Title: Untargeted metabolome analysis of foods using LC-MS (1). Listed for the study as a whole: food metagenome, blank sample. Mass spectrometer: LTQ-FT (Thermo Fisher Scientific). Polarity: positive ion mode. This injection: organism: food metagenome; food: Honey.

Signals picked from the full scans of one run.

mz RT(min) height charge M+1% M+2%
290.076 49.41 6.8e3 - - -
967.411 49.47 1.0e4 - - -
277.091 49.47 6.7e3 - - -
320.206 49.51 3.6e4 - - -
350.216 49.51 9.2e3 - - -
293.138 49.51 6.4e3 - - -
325.162 49.56 1.9e4 - - -
387.140 49.65 1.1e4 - - -
473.269 49.65 5.3e3 - - -
355.172 49.78 1.4e4 - - -
563.832 49.78 1.4e4 - - -
340.175 49.89 8.2e3 - - -
522.198 49.89 8.2e3 - - -
195.087 49.89 6.5e3 - - -
323.149 49.95 1.5e4 - - -
261.096 49.95 5.9e3 - - -
282.169 50.01 6.2e4 - - -
843.094 50.01 2.0e4 - - -
750.201 50.01 1.6e4 - - -
747.084 50.01 1.4e4 - - -
673.218 50.01 1.2e4 - - -
292.174 50.01 8.0e3 - - -
412.212 50.05 2.0e4 - - -
962.240 50.05 1.7e4 - - -
349.257 50.05 1.3e4 - - -
1381.025 50.05 1.2e4 - - -
964.820 50.09 2.0e4 - - -
562.949 50.09 1.6e4 - - -
1120.607 50.09 1.6e4 - - -
562.071 50.09 1.6e4 - - -
313.164 50.14 5.1e4 - - -
371.167 50.14 4.7e4 1 17 -
331.174 50.14 3.4e4 - - -
387.142 50.14 1.8e4 - - -
748.640 50.14 1.4e4 - - -
847.062 50.14 9.1e3 - - -
518.836 50.14 7.8e3 - - -
209.153 50.19 3.6e4 - - -
517.715 50.19 1.5e4 - - -
612.643 50.19 1.4e4 - - -
519.209 50.19 1.4e4 - - -
431.168 50.19 8.7e3 - - -
268.190 50.25 7.1e4 1 17 -
227.164 50.37 1.0e4 - - -
265.143 50.37 8.5e3 - - -
300.181 50.37 5.1e3 - - -
189.148 50.42 3.2e4 - - -
533.165 50.42 2.4e4 - - -
468.320 50.42 2.0e4 1 50 -
320.207 50.42 9.8e3 - - -
560.320 50.42 9.2e3 - - -
311.149 50.42 5.5e3 - - -
712.428 50.49 1.9e4 - - -
992.540 50.56 5.9e4 - - -
975.514 50.56 2.7e4 1 63 -
957.503 50.56 1.9e4 - - -
453.335 50.56 1.3e4 - - -
370.149 50.64 3.3e4 - - -
962.237 50.64 1.4e4 - - -
750.203 50.68 1.2e4 - - -
375.103 50.68 1.0e4 - - -
1120.608 50.68 9.6e3 - - -
563.830 50.68 8.8e3 - - -
287.221 50.68 6.5e3 - - -
325.211 50.73 6.9e3 - - -
454.247 50.73 4.6e3 - - -
959.677 50.79 9.9e3 - - -
493.300 50.85 1.2e4 - - -
515.281 50.85 1.1e4 - - -
392.230 50.85 5.2e3 - - -
610.562 50.91 1.1e4 - - -
349.258 50.91 7.7e3 - - -
378.246 50.91 5.9e3 - - -
560.317 50.97 7.9e3 - - -
253.091 50.97 4.3e3 - - -
428.206 51.04 2.5e4 - - -
468.321 51.04 2.1e4 1 30 -
411.180 51.04 1.5e4 - - -
414.045 51.10 3.0e4 - - -
613.823 51.10 1.8e4 - - -
460.375 51.10 9.6e3 - - -
264.159 51.15 3.4e4 - - -
220.557 51.15 5.3e3 - - -
613.688 51.15 5.2e3 - - -
495.316 51.20 9.6e3 - - -
1124.100 51.20 9.5e3 - - -
225.148 51.20 9.5e3 - - -
405.098 51.26 5.8e3 - - -
392.227 51.26 5.2e3 - - -
617.273 51.37 8.5e3 - - -
533.164 51.41 1.1e4 - - -
340.117 51.46 1.9e4 - - -
1127.614 51.46 8.3e3 - - -
522.204 51.46 6.9e3 - - -
515.284 51.46 6.6e3 - - -
677.018 51.50 9.7e3 - - -
518.835 51.50 5.8e3 - - -
646.275 51.56 5.0e4 1 43 -
381.180 51.62 3.6e4 - - -
370.148 51.62 1.1e4 - - -
403.161 51.62 7.2e3 - - -
375.105 51.62 7.1e3 - - -
748.643 51.67 9.9e3 - - -
179.538 51.67 6.9e3 - - -
408.222 51.67 6.6e3 - - -
205.090 51.67 6.5e3 - - -
373.184 51.67 6.2e3 - - -
366.209 51.67 5.7e3 - - -
392.230 51.67 3.9e3 - - -
750.202 51.72 1.4e4 - - -
632.253 51.72 6.6e3 - - -
327.117 51.78 5.6e3 - - -
430.185 51.83 4.7e4 1 25 -
595.201 51.83 2.2e4 - - -
964.816 51.83 1.5e4 - - -
1122.369 51.83 9.6e3 - - -
495.316 51.89 1.3e4 - - -
563.832 51.89 9.1e3 - - -
522.198 51.89 5.0e3 - - -
551.308 52.08 2.3e4 - - -
516.969 52.08 8.7e3 - - -
342.139 52.14 8.8e3 - - -
349.257 52.20 1.4e4 - - -
378.249 52.20 4.9e3 - - -
835.443 52.25 6.1e4 1 38 -
795.451 52.25 5.1e4 1 67 -
471.346 52.25 4.7e4 - - -
813.462 52.25 4.1e4 - - -
530.383 52.25 2.7e4 - - -
435.326 52.25 2.1e4 - - -
633.396 52.25 2.0e4 - - -
851.414 52.25 1.4e4 - - -
547.232 52.25 1.3e4 - - -
564.263 52.25 1.3e4 - - -
632.259 52.25 6.5e3 - - -
454.246 52.25 4.6e3 - - -
331.175 52.32 6.1e3 - - -
610.563 52.37 8.7e3 - - -
562.953 52.41 1.2e4 - - -
843.093 52.46 1.5e4 - - -
348.201 52.46 7.5e3 - - -
340.212 52.46 7.2e3 - - -
615.791 52.46 6.4e3 - - -
253.092 52.51 6.2e3 - - -
233.174 52.57 1.3e4 - - -
522.201 52.57 6.5e3 - - -
365.105 52.57 5.5e3 - - -
677.022 52.62 1.1e4 - - -
319.080 52.62 7.7e3 - - -
562.070 52.67 1.2e4 - - -
750.205 52.67 1.2e4 - - -
493.300 52.67 9.5e3 - - -
1380.986 52.67 8.5e3 - - -
394.240 52.67 4.4e3 - - -
962.236 52.73 1.3e4 - - -
325.211 52.73 6.5e3 - - -
481.133 52.78 7.3e3 - - -
359.206 52.78 6.3e3 - - -
616.265 52.82 5.1e4 1 40 -
521.128 52.82 1.3e4 - - -
748.634 52.82 9.0e3 - - -
205.143 52.82 8.3e3 - - -
179.538 52.82 7.2e3 - - -
277.092 52.82 5.7e3 - - -
292.062 52.82 4.3e3 - - -
410.237 52.88 1.1e4 - - -
276.180 52.88 4.9e3 - - -
381.180 52.94 4.5e4 1 21 -
403.160 52.94 1.1e4 - - -
519.208 52.94 9.8e3 - - -
673.222 52.94 8.0e3 - - -
839.162 52.99 7.3e3 - - -
220.557 52.99 6.6e3 - - -
1124.103 53.04 9.0e3 - - -
233.174 53.09 3.3e4 - - -
967.416 53.09 1.2e4 - - -
1127.631 53.09 9.0e3 - - -
231.159 53.09 5.4e3 - - -
334.222 53.14 1.6e4 - - -
339.177 53.14 9.0e3 - - -
447.259 53.14 8.6e3 - - -
516.973 53.19 9.7e3 - - -
408.222 53.19 9.6e3 - - -
195.088 53.19 6.6e3 - - -
390.228 53.23 1.3e4 - - -
465.269 53.23 7.2e3 - - -
401.215 53.23 4.9e3 - - -
378.249 53.23 4.3e3 - - -
964.822 53.27 1.5e4 - - -
361.222 53.27 1.1e4 - - -
675.744 53.27 8.4e3 - - -
379.232 53.27 8.3e3 - - -
349.258 53.31 7.2e3 - - -
454.243 53.31 5.5e3 - - -
560.319 53.36 1.0e4 - - -
289.070 53.36 6.8e3 - - -
305.232 53.40 9.6e3 - - -
454.185 53.47 5.0e4 1 31 -
251.164 53.53 1.1e4 - - -
975.511 53.57 5.2e4 1 57 -
